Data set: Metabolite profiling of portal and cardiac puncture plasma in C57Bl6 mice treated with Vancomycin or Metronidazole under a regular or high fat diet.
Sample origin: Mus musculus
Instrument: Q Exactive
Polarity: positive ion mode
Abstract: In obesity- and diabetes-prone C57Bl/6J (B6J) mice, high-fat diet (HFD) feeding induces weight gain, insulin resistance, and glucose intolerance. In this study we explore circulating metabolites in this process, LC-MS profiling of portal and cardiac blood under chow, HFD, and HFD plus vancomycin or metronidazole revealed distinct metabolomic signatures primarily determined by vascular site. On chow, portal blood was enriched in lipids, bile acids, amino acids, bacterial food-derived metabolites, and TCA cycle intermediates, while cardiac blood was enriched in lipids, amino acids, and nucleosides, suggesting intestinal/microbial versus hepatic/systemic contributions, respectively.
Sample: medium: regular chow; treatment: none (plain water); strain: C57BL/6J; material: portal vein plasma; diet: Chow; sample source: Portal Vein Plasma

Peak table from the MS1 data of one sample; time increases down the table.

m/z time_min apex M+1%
404.298 1.63 2.8e6 24
704.452 1.63 1.8e6 37
506.236 1.63 1.3e6 29
387.271 1.63 1.0e6 19
182.080 1.63 1.0e6 11
401.287 1.63 8.0e5 -
590.386 1.63 7.8e5 36
150.054 1.63 4.6e5 -
716.451 1.63 4.5e5 41
618.416 1.63 4.1e5 41
337.141 1.63 3.8e5 -
399.271 1.63 3.3e5 -
668.250 1.63 3.3e5 34
116.052 1.63 3.2e5 -
281.245 1.63 3.1e5 26
442.256 1.63 2.7e5 -
289.235 1.63 2.6e5 -
409.253 1.63 2.3e5 -
343.224 1.63 2.2e5 -
163.074 1.64 1.7e6 10
390.282 1.64 1.0e6 -
199.168 1.64 1.0e6 15
414.225 1.64 9.6e5 -
790.524 1.64 7.1e5 50
343.151 1.64 6.8e5 22
474.339 1.64 3.9e5 -
205.085 1.64 3.7e5 -
695.392 1.64 3.5e5 43
385.256 1.64 3.3e5 -
360.178 1.64 3.1e5 -
385.328 1.64 2.5e5 -
352.246 1.64 2.4e5 -
185.153 1.64 2.2e5 -
490.371 1.64 2.1e5 -
294.204 1.64 2.0e5 -
776.508 1.64 2.9e6 43
531.405 1.64 1.9e6 32
373.256 1.64 1.1e6 16
443.309 1.64 8.2e5 32
402.281 1.64 7.1e5 25
